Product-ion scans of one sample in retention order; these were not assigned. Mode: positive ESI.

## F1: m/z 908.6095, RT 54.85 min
430.2454: 9.6, 478.5195: 14.8, 502.3626: 31.0, 504.4371: 15.6, 509.5233: 5.5, 528.3804: 6.1, 541.5157: 5.5, 592.7146: 8.3, 597.2800: 7.8, 626.3521: 20.5, 627.7301: 5.7, 847.2686: 15.4, 848.5485: 100.0, 849.1887: 12.1, 849.8121: 24.9, 876.5863: 15.1, 890.1038: 10.8, 890.9795: 12.8

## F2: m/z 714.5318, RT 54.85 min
146.9797: 23.8, 184.0707: 10.2, 509.4857: 39.7, 531.4669: 12.2, 655.4579: 100.0, 714.5309: 28.1

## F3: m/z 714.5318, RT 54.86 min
428.7524: 2.4, 509.5354: 2.4, 655.4603: 100.0, 656.5591: 4.4, 682.4672: 4.5

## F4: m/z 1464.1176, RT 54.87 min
691.8527: 7.0, 692.6445: 100.0, 706.6453: 11.6, 716.6454: 31.9, 717.6323: 36.0, 718.6218: 33.4, 731.6786: 5.4, 732.6909: 7.8, 746.6434: 46.5, 747.6587: 35.6, 748.6489: 9.4, 760.6935: 7.9, 761.6736: 6.3, 772.6335: 84.5, 773.6957: 6.9, 786.6216: 16.5, 955.7157: 10.2, 1405.1033: 8.3

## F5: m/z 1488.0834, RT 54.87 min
692.7083: 12.5, 693.6607: 10.5, 694.7250: 10.9, 704.6837: 11.9, 716.6226: 98.6, 718.7292: 8.4, 730.6530: 22.5, 742.6580: 18.0, 746.6282: 14.4, 772.6728: 100.0, 784.7117: 16.9, 786.7227: 13.0, 793.7579: 16.8, 794.6921: 18.6, 795.7476: 13.6, 796.6884: 9.9, 955.7438: 9.1, 967.8160: 10.3

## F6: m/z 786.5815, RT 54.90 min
184.0453: 100.0, 185.0262: 30.5, 186.0133: 10.3, 727.6212: 4.0

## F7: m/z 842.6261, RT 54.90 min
184.0795: 100.0, 462.3887: 14.9, 472.3663: 31.6, 490.5747: 35.8, 560.6291: 12.6, 572.3569: 16.1, 601.7189: 9.6, 604.0936: 12.0, 622.8864: 15.4, 655.7041: 7.9, 656.6667: 25.6, 657.8407: 18.9, 659.3576: 12.3, 782.9104: 17.9, 783.7144: 75.3, 797.4969: 12.1, 824.5648: 16.4, 825.4698: 11.9

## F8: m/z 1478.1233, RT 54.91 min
692.6640: 100.0, 693.6487: 97.7, 694.6259: 18.2, 706.6462: 11.6, 707.6761: 12.3, 718.6342: 11.5, 719.6555: 11.9, 732.5469: 5.8, 758.6477: 6.0, 759.7139: 12.1, 784.6804: 68.6, 785.6727: 97.4, 786.6515: 17.9, 798.6935: 13.2, 799.6810: 21.1, 967.7316: 8.0, 968.7266: 15.4, 1418.2698: 9.5

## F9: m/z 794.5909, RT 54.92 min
184.0104: 62.5, 185.0349: 15.5, 186.0213: 4.9, 611.5718: 18.0, 653.6093: 9.5, 735.5548: 100.0

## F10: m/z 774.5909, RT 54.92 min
183.9536: 100.0, 184.9762: 26.0, 186.0897: 11.8, 388.4086: 2.2, 464.3926: 3.0, 523.4955: 3.1, 589.5324: 4.8, 676.5789: 2.2, 754.4103: 3.0

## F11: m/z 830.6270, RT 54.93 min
184.0584: 20.8, 422.1335: 9.4, 461.4170: 6.0, 470.5307: 10.2, 497.5044: 9.4, 520.2712: 11.7, 533.2368: 4.3, 534.1572: 14.7, 549.6947: 9.7, 592.6199: 12.9, 647.5287: 19.4, 648.6255: 5.5, 771.6252: 100.0, 785.8206: 5.3, 787.6925: 13.3, 800.4600: 30.0, 812.9349: 14.6, 813.8693: 9.1

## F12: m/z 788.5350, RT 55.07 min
183.9981: 4.4, 249.2951: 2.5, 368.1948: 5.1, 603.5516: 2.4, 605.6471: 13.0, 647.6940: 11.1, 667.2856: 4.4, 729.5416: 100.0, 745.5914: 11.4, 770.6206: 6.9

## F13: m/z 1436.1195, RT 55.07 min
692.7784: 4.9, 693.7384: 3.9, 716.6589: 16.5, 717.6915: 17.6, 718.6472: 100.0, 719.6318: 28.7, 720.6260: 5.7, 730.6268: 3.2, 731.6370: 3.8, 732.6359: 13.9, 733.6486: 3.0, 742.6484: 3.5, 743.6699: 4.7, 900.7937: 2.4, 901.7148: 7.3, 1376.2902: 2.1, 1377.1793: 3.1

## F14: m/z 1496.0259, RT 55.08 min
364.2849: 17.0, 385.2429: 16.4, 607.6439: 5.9, 704.7765: 5.5, 718.6475: 3.3, 719.6910: 3.4, 721.5709: 3.5, 730.6334: 8.5, 738.5477: 2.5, 748.5630: 100.0, 749.3429: 5.2, 766.7596: 3.8, 778.5103: 3.1, 780.6495: 4.4, 792.7274: 10.6, 806.7443: 3.0, 970.8295: 16.0, 1136.5886: 4.2

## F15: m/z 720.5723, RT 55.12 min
184.0571: 100.0, 185.0276: 26.9, 186.0430: 10.5

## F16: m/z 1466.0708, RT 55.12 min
692.6362: 89.2, 693.6232: 96.0, 694.6963: 17.4, 706.7393: 14.1, 718.6861: 80.4, 719.6310: 100.0, 720.7391: 20.6, 732.7841: 16.3, 746.6901: 44.8, 747.7201: 57.0, 748.6461: 22.3, 761.7298: 16.1, 772.6886: 57.9, 773.6338: 79.6, 774.6649: 21.3, 787.7776: 13.6, 956.0671: 9.8, 1406.2985: 10.5

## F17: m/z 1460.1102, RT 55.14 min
692.6014: 87.5, 693.5914: 77.1, 694.5718: 11.5, 706.5719: 10.7, 716.5862: 18.2, 717.6678: 15.7, 718.6318: 100.0, 732.5940: 10.1, 742.6129: 87.5, 743.6140: 20.6, 756.5862: 12.5, 766.5797: 49.7, 767.6099: 76.7, 768.6371: 32.9, 780.6517: 13.2, 781.6324: 11.6, 925.6622: 9.9, 950.6489: 10.7

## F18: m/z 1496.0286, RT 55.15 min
364.3996: 26.7, 365.3521: 15.5, 385.3056: 13.2, 608.6504: 13.9, 731.6368: 31.7, 732.6133: 49.7, 748.5939: 56.5, 749.6908: 100.0, 750.6071: 63.3, 766.5991: 55.2, 767.6279: 14.9, 780.7018: 36.2, 781.8137: 12.4, 792.6418: 15.2, 806.4982: 19.7, 949.6702: 25.0, 950.6725: 14.7, 973.0300: 11.7

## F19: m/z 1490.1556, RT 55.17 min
601.6434: 4.2, 716.6720: 10.9, 717.6991: 12.7, 718.6666: 100.0, 731.6865: 2.7, 732.7002: 12.2, 742.6493: 6.7, 743.7337: 2.5, 748.6235: 5.4, 758.6950: 2.8, 772.6458: 86.3, 773.6840: 15.3, 774.6343: 2.6, 786.7755: 13.2, 787.7818: 2.3, 901.5361: 2.8, 955.6854: 10.1, 1431.2689: 5.3

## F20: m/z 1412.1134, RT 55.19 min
692.6608: 79.1, 693.6356: 94.4, 694.6016: 22.4, 706.5851: 12.0, 707.6450: 16.8, 708.6836: 3.8, 718.6486: 92.2, 719.6450: 100.0, 720.6005: 23.0, 732.6140: 11.0, 733.6437: 16.3, 734.7177: 4.2, 875.7344: 5.5, 876.7028: 8.6, 901.7360: 5.6, 902.7504: 11.9, 1352.1007: 9.0, 1353.1100: 5.3

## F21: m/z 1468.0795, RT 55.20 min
692.5861: 37.2, 693.6661: 53.9, 694.6093: 51.3, 695.6245: 26.5, 718.5920: 51.1, 719.7455: 100.0, 720.6307: 96.4, 721.6496: 57.8, 747.7706: 36.5, 748.7219: 87.4, 749.7740: 37.0, 750.6849: 22.5, 762.6426: 21.8, 763.6370: 25.4, 773.5164: 38.2, 774.5841: 35.4, 775.6296: 49.7, 1109.4031: 30.0

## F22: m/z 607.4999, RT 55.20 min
135.0156: 4.0, 149.1530: 3.0, 225.1532: 5.3, 248.2768: 3.3, 249.2979: 4.0, 265.3034: 12.0, 266.2480: 16.2, 267.2406: 18.7, 268.2439: 6.4, 279.2712: 100.0, 291.1785: 4.1, 309.2826: 5.0, 311.2523: 3.1, 322.3516: 5.9, 327.2481: 2.8, 533.6443: 8.6, 551.5435: 5.0, 589.5751: 8.4

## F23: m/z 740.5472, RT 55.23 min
146.9798: 23.4, 184.0708: 13.1, 535.5012: 33.1, 557.4826: 15.6, 599.4938: 3.2, 680.4532: 2.5, 681.4733: 100.0, 740.5457: 27.9

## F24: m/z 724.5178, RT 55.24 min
93.0687: 11.4, 95.0844: 14.8, 105.0685: 5.6, 107.0841: 10.9, 109.0998: 10.1, 119.0840: 10.2, 121.0996: 15.2, 129.0529: 14.8, 131.0838: 6.6, 133.0994: 11.4, 135.1149: 9.1, 147.1148: 7.5, 161.1303: 7.0, 203.1764: 8.0, 266.2804: 19.3, 335.2535: 9.8, 361.2690: 100.0, 364.2563: 34.7

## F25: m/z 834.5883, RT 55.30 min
183.9787: 100.0, 577.6801: 7.1, 651.6405: 3.6, 654.6182: 54.5, 656.6863: 4.6, 672.7565: 22.0, 747.6917: 28.0, 775.5409: 38.1, 779.4482: 7.4, 814.3612: 7.9, 816.8134: 3.9

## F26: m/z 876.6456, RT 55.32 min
329.1286: 9.5, 413.4432: 19.0, 423.1747: 48.9, 448.3196: 30.4, 464.5141: 33.1, 478.4148: 26.4, 590.6036: 30.2, 611.2475: 26.9, 716.9460: 31.5, 734.6794: 46.0, 752.6846: 98.4, 761.3539: 41.4, 817.7139: 57.4, 848.3356: 15.9, 858.9442: 100.0

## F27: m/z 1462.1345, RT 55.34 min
717.9020: 8.2, 718.6317: 100.0, 719.5956: 68.3, 720.5776: 9.9, 732.6525: 12.8, 733.6373: 8.7, 742.5975: 40.6, 743.6088: 48.4, 744.6086: 63.6, 756.6424: 7.6, 757.6131: 8.9, 758.6254: 9.9, 901.6385: 6.8, 925.6802: 5.0, 926.7076: 6.9, 927.6772: 5.6, 1402.0425: 6.0, 1403.1782: 6.0

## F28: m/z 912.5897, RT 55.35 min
245.2959: 11.4, 390.0267: 16.7, 464.3537: 29.4, 635.7922: 24.8, 712.9332: 51.8, 838.9247: 34.7, 852.5728: 56.5, 855.8119: 36.3, 894.8530: 100.0

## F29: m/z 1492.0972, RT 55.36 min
718.5821: 90.0, 719.5790: 100.0, 720.6132: 21.0, 732.6956: 10.5, 733.6800: 11.0, 734.6545: 10.0, 744.6765: 5.7, 745.7314: 5.9, 746.7175: 5.1, 758.6515: 11.0, 772.5641: 57.2, 773.6187: 76.7, 774.6200: 18.2, 786.6788: 14.6, 787.6181: 13.9, 955.7676: 7.0, 956.6324: 10.8, 1432.1466: 6.2

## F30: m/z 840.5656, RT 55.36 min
91.0531: 4.1, 93.0690: 4.1, 95.0844: 11.7, 97.0999: 26.4, 104.1055: 6.4, 109.0996: 4.7, 111.1155: 11.6, 123.1156: 3.5, 146.9796: 100.0, 184.0705: 46.9, 246.9306: 5.8, 305.0038: 4.8, 306.0036: 39.2, 464.3416: 8.0, 635.5323: 4.2, 655.5551: 4.7, 657.5123: 45.0, 781.5047: 9.7

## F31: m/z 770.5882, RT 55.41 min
184.0260: 100.0, 184.9934: 23.9, 185.9810: 12.5, 386.3033: 2.7, 629.5917: 7.4, 647.5672: 4.6, 711.5349: 2.7, 727.5073: 46.7

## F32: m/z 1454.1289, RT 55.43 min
718.6738: 86.6, 719.6515: 100.0, 720.6311: 28.8, 732.6393: 8.9, 733.6960: 13.5, 734.6221: 54.1, 735.6384: 64.2, 736.6409: 19.5, 748.6431: 10.4, 749.6478: 13.1, 750.6495: 4.1, 901.6111: 3.7, 902.7052: 4.1, 917.6461: 7.1, 918.7008: 9.2, 919.6899: 2.5, 1394.1772: 4.9, 1395.1339: 4.6

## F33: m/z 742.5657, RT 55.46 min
184.0310: 100.0, 480.4166: 3.0, 502.3480: 9.0, 601.5688: 9.1, 681.5630: 6.7, 682.5391: 45.4, 683.6055: 10.7

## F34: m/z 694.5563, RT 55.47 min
124.9984: 2.8, 184.0707: 100.0, 185.0744: 26.6, 186.0750: 12.1

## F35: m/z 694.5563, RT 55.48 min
185.0989: 25.3, 347.2906: 38.3, 353.1843: 28.6, 511.2274: 46.3, 525.3990: 11.1, 529.4949: 26.1, 570.6531: 100.0, 674.2290: 33.6

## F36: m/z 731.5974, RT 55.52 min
184.0056: 100.0, 590.5570: 51.6, 607.6001: 5.0, 608.8169: 3.2, 713.6801: 11.8

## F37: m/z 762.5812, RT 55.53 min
184.0287: 100.0, 185.0757: 14.7, 186.1970: 10.1, 506.5203: 3.9, 509.5941: 3.6, 522.2695: 4.2, 553.3609: 4.2, 585.5717: 2.3, 689.3552: 5.1, 719.7474: 3.9

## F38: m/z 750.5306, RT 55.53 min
91.0533: 11.6, 93.0687: 11.7, 95.0844: 11.7, 105.0684: 7.2, 107.0844: 9.4, 109.0997: 7.4, 117.0685: 6.2, 119.0841: 11.0, 121.0996: 8.1, 131.0842: 6.7, 133.0995: 7.7, 184.0708: 100.0, 185.0744: 19.5, 186.0750: 12.1, 198.0860: 15.6, 266.2803: 9.7, 292.2953: 7.2, 361.2701: 7.9

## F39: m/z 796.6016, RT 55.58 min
184.0584: 100.0, 185.0355: 29.9, 186.0697: 9.7, 655.6040: 4.4, 753.5726: 22.4

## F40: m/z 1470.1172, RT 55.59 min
734.6090: 91.1, 735.6108: 100.0, 736.5873: 16.0, 748.5999: 14.4, 749.5992: 16.4, 917.7866: 5.1, 918.6998: 6.1, 1410.0634: 5.8

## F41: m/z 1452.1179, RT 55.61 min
692.6414: 9.3, 718.6138: 100.0, 719.3309: 2.9, 732.6644: 9.6, 733.9886: 3.1, 734.6469: 62.3, 735.6348: 3.4, 748.6687: 13.9, 760.6581: 8.9, 901.8157: 3.3, 917.6578: 10.2, 1393.1814: 5.2

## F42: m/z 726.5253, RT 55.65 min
91.0532: 23.1, 93.0688: 23.3, 95.0844: 24.2, 105.0686: 19.0, 119.0840: 33.0, 121.0996: 21.5, 129.0531: 24.5, 133.0993: 22.4, 203.1767: 20.5, 204.1796: 24.0, 266.2803: 37.9, 267.2838: 36.9, 361.2691: 49.3, 362.2721: 100.0, 363.2751: 59.5, 364.2565: 27.4, 365.2598: 38.7, 366.2620: 16.7

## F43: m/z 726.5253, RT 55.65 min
361.3582: 27.3, 362.3532: 43.9, 364.3302: 100.0, 365.3871: 85.4, 366.4058: 44.5, 409.3864: 7.7, 421.3345: 22.2, 484.5138: 37.4, 628.7172: 31.8, 667.3882: 9.8, 707.6559: 39.6, 708.5844: 33.1, 717.6196: 4.2, 726.5229: 17.5

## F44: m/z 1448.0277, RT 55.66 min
690.7991: 4.2, 703.6570: 4.1, 704.6648: 25.9, 705.5076: 13.4, 706.7340: 10.7, 718.7537: 49.5, 730.7256: 19.6, 731.6246: 5.4, 742.7622: 14.0, 743.8118: 6.3, 744.7890: 100.0, 756.6846: 4.9, 758.7506: 4.8, 790.7931: 5.2, 829.8430: 9.7, 869.6918: 3.1, 899.7058: 5.2, 927.9337: 11.2

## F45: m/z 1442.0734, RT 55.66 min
108.8714: 6.6, 181.1208: 6.2, 184.0704: 100.0, 185.0746: 11.0, 325.8645: 5.7, 411.9312: 6.3, 414.4015: 4.9, 414.4355: 5.5, 497.0441: 6.9, 657.8690: 5.7, 677.8472: 5.7, 775.9881: 6.0, 782.4542: 7.5, 794.9514: 6.1, 1161.4160: 5.7, 1193.9048: 5.7, 1298.5378: 12.2, 1383.0374: 7.9

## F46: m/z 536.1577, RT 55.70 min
147.0638: 6.9, 149.0429: 70.7, 167.0533: 12.5, 221.0814: 15.1, 223.0607: 11.7, 225.0397: 6.1, 239.0917: 6.0, 281.0476: 93.9, 299.0579: 100.0, 326.9617: 10.3, 341.0137: 12.6, 344.9721: 32.2, 355.0648: 3.8, 359.0238: 17.5, 415.0316: 40.3

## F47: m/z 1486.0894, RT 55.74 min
718.6962: 90.7, 720.7583: 4.3, 732.6948: 11.4, 742.7181: 62.2, 743.6210: 6.0, 744.7164: 88.7, 756.6035: 5.6, 758.7285: 6.4, 760.6743: 25.5, 761.6862: 39.6, 762.7677: 30.3, 768.6172: 100.0, 769.8762: 4.9, 782.6499: 16.2, 794.7191: 5.5, 901.6028: 5.8, 951.8246: 9.2, 1427.1003: 11.0

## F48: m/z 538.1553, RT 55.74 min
149.0427: 100.0, 150.0414: 11.7, 151.0394: 28.8, 167.0530: 14.0, 221.0810: 16.9, 223.0619: 12.7, 281.0471: 66.8, 282.0477: 33.7, 283.0442: 82.5, 299.0574: 69.1, 300.0582: 32.6, 301.0548: 87.0, 343.0115: 12.4, 344.9714: 15.2, 345.9716: 10.9, 346.9693: 35.7, 361.0215: 19.9, 417.0290: 53.3

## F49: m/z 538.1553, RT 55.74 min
281.0320: 8.5, 282.0063: 5.4, 283.0878: 15.0, 505.1465: 34.2, 521.1403: 100.0, 522.1908: 2.0

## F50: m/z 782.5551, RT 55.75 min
146.9797: 100.0, 184.0704: 6.1, 265.2495: 3.2, 441.2339: 2.7, 467.2491: 3.2, 577.5101: 34.1, 599.4923: 55.6, 723.4835: 11.0

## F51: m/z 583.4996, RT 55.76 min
149.1157: 19.8, 180.1789: 5.1, 267.2419: 17.1, 279.2701: 100.0, 283.2974: 11.4, 299.0966: 25.8, 313.1683: 30.3, 499.1749: 24.0, 565.6226: 31.1

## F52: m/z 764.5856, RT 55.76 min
124.9983: 2.6, 184.0709: 100.0, 185.0744: 40.6, 186.0751: 44.5, 187.0787: 9.9

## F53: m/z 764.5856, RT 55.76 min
184.0016: 100.0, 185.0613: 84.2, 186.0660: 52.7, 186.9582: 28.8, 406.3688: 4.6, 507.5483: 4.6, 508.4055: 3.7, 525.4197: 6.0, 666.6383: 4.1, 667.5858: 3.7, 705.6174: 58.8, 706.6438: 6.8, 721.5229: 5.9, 747.7173: 5.3

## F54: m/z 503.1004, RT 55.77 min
147.0636: 10.5, 149.0428: 100.0, 167.0532: 17.5, 221.0813: 23.1, 239.0917: 9.4, 281.0471: 63.2, 299.0575: 65.8, 326.9611: 14.8, 341.0130: 13.1, 344.9719: 41.9, 359.0232: 17.6, 398.9998: 2.5, 415.0311: 42.0

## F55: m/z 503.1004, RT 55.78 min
221.0891: 26.1, 253.2919: 4.8, 281.1441: 100.0, 299.1656: 10.6, 341.0161: 5.7, 361.3297: 17.1, 415.0320: 24.7, 443.3027: 6.9

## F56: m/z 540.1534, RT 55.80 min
149.0429: 93.5, 150.0418: 21.0, 151.0395: 68.8, 167.0531: 15.9, 223.0764: 16.1, 281.0475: 25.8, 282.0476: 28.5, 283.0445: 100.0, 284.0452: 31.9, 285.0419: 38.1, 299.0579: 23.1, 300.0584: 27.1, 301.0552: 94.0, 302.0557: 36.2, 303.0523: 41.3, 346.9693: 33.7, 347.9690: 18.3, 348.9666: 33.4

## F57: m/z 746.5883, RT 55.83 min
184.0475: 100.0, 185.0403: 18.7, 186.1554: 5.7, 605.5958: 2.5, 703.5602: 14.7

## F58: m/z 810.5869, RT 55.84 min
166.0754: 8.3, 184.0169: 100.0, 394.0845: 7.2, 627.4565: 17.3, 777.1248: 3.5, 792.9552: 11.7

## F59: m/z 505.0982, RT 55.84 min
124.9982: 24.7, 149.0428: 100.0, 150.0418: 14.0, 151.0398: 31.7, 163.0129: 23.8, 167.0532: 19.9, 221.0809: 9.7, 223.0773: 10.4, 281.0477: 32.2, 282.0492: 14.1, 283.0444: 28.7, 299.0581: 26.8, 301.0557: 42.4, 328.9608: 9.6, 343.0117: 10.2, 346.9699: 41.1, 445.2651: 15.3, 446.2643: 12.8

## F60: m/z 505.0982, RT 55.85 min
221.0787: 13.2, 222.1210: 13.0, 223.1843: 14.1, 281.0696: 80.6, 282.1428: 19.8, 283.0544: 100.0, 298.9545: 8.4, 341.1490: 18.8, 342.1146: 4.1, 343.1371: 30.6, 414.9566: 3.8, 416.2980: 9.8, 417.1145: 69.2, 445.4991: 13.0

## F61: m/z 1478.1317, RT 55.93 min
716.6653: 2.4, 717.6343: 3.2, 718.6536: 100.0, 732.6515: 10.0, 734.6868: 4.8, 744.5809: 8.5, 760.6667: 73.1, 761.6464: 3.6, 774.6689: 13.4, 901.7705: 3.3, 943.6346: 11.5, 1419.1586: 6.0

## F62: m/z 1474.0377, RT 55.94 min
390.3748: 8.3, 532.8910: 11.6, 534.6758: 8.8, 610.5800: 7.5, 724.7344: 100.0, 730.6450: 57.0, 744.7299: 25.5, 745.8738: 8.4, 750.6262: 81.2, 768.6282: 27.5, 769.7869: 20.1, 782.8962: 24.0, 885.5326: 12.3, 890.4269: 15.9, 947.0854: 12.5, 972.6752: 17.1, 1038.8597: 21.1, 1415.2007: 7.9

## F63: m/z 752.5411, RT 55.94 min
91.0531: 26.1, 93.0688: 25.3, 95.0844: 34.2, 105.0685: 24.4, 107.0843: 23.0, 119.0840: 27.7, 121.0996: 24.1, 131.0837: 18.8, 133.0993: 21.7, 361.2689: 23.7, 362.2720: 51.8, 363.2752: 22.7, 364.2560: 19.7, 365.2599: 20.2, 387.2841: 46.8, 388.2876: 100.0, 389.2906: 64.2, 391.2743: 17.6

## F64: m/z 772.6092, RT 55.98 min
183.9984: 100.0, 185.0499: 21.4, 186.0371: 5.7, 386.3173: 9.3, 412.3178: 4.5, 463.3259: 3.7, 489.2212: 2.3, 507.2596: 3.1, 508.5028: 3.9, 631.5596: 18.1, 649.6393: 4.9, 729.5854: 98.0, 730.3235: 2.0

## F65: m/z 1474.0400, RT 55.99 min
706.6482: 10.2, 707.7037: 13.5, 716.6619: 100.0, 718.5859: 6.6, 724.6262: 5.2, 730.6064: 26.0, 731.6958: 5.3, 732.7450: 6.0, 744.7665: 18.5, 745.8580: 6.3, 758.6311: 5.5, 760.6188: 99.9, 768.6885: 6.8, 769.5764: 6.8, 770.6610: 15.9, 774.6754: 8.4, 943.6729: 17.0, 1417.1958: 8.0

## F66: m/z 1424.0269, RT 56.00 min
368.3743: 9.1, 491.3560: 7.1, 582.4421: 14.9, 664.0652: 5.0, 691.5631: 22.6, 706.5741: 76.2, 707.6625: 100.0, 718.8348: 91.2, 719.8457: 18.1, 720.5446: 31.5, 732.4502: 48.7, 744.1809: 7.0, 791.4551: 27.4, 858.2888: 15.4, 889.7661: 59.7, 890.7301: 37.7, 1092.1876: 7.7

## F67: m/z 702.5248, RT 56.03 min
95.0838: 2.7, 97.0997: 3.1, 126.9878: 2.2, 184.0707: 3.6, 267.0363: 2.1, 312.2587: 3.8, 313.9285: 2.0, 337.2690: 57.1, 338.2727: 100.0, 339.2752: 63.4, 364.2562: 10.6, 365.2592: 14.9, 366.2632: 8.5, 499.7800: 2.2, 508.4288: 2.4, 529.2870: 2.5, 561.5089: 2.7, 568.0947: 2.4

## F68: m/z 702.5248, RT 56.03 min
266.2197: 2.3, 284.3483: 3.0, 311.2663: 2.5, 337.3295: 9.9, 338.3236: 25.2, 339.3875: 15.7, 364.2834: 70.5, 365.3652: 100.0, 366.3729: 30.2, 392.3497: 5.7, 561.7399: 14.9, 605.5582: 4.2, 643.3254: 2.9, 644.1434: 2.9, 684.6845: 27.3

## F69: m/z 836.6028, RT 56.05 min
184.0513: 100.0, 354.3401: 2.8, 472.9840: 2.0, 494.0845: 2.2, 522.6110: 8.8, 548.5481: 11.4, 596.7108: 10.7, 777.7631: 7.7, 824.2833: 2.7, 828.5675: 3.0

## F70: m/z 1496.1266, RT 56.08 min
734.5728: 75.7, 735.6451: 100.0, 736.6174: 5.6, 748.5784: 6.0, 749.7014: 10.2, 760.6120: 80.6, 761.6815: 99.5, 762.7551: 8.3, 774.7092: 12.1, 775.6337: 14.3, 776.6361: 3.0, 845.9708: 2.3, 917.8324: 9.9, 918.7379: 10.1, 943.6876: 2.9, 944.7875: 4.8, 946.6016: 3.5, 1436.2472: 10.5

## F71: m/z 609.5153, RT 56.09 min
147.1661: 5.8, 157.0307: 11.7, 223.1221: 6.2, 263.2969: 6.3, 269.2771: 15.7, 279.2440: 100.0, 285.2368: 11.9, 287.2941: 9.0, 305.3013: 68.3, 329.2092: 8.3, 371.4408: 5.8, 383.4620: 7.0, 395.3387: 6.4, 407.6970: 6.8, 467.8052: 6.2, 517.5632: 24.3, 535.5621: 24.2, 591.6993: 64.8

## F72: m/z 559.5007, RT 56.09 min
91.0530: 11.5, 93.0688: 40.9, 95.0844: 100.0, 97.0636: 33.1, 97.1000: 23.8, 107.0842: 43.5, 109.0999: 53.5, 119.0844: 11.5, 121.0996: 42.1, 123.1153: 23.5, 133.0986: 6.8, 135.1149: 33.6, 149.1305: 16.2, 161.1300: 12.6, 279.2643: 93.8, 444.3728: 5.9, 458.5334: 5.3, 541.4871: 9.1

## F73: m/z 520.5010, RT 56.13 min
252.2654: 13.7, 256.2603: 2.1, 264.2650: 100.0, 282.2754: 19.0

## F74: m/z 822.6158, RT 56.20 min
180.1242: 2.9, 184.0369: 59.8, 185.0273: 23.8, 392.7606: 5.1, 483.3890: 2.1, 538.2903: 12.6, 559.3862: 3.5, 639.5348: 100.0, 642.6022: 25.3, 763.5526: 39.6, 766.5640: 23.3, 788.9279: 6.0, 804.9917: 8.4

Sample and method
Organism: Homo sapiens
MS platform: LTQ Orbitrap Velos
Sample: strain: Calu-3; treatment: mock infection; time: 48 h; method: lipidomics LC-MS/MS, positive mode, C18 column, LTQ Orbitrap Velos; extract: MPLEx chloroform/methanol, organic phase (lipids); material: cultured lung cells, lipid extract
Dataset: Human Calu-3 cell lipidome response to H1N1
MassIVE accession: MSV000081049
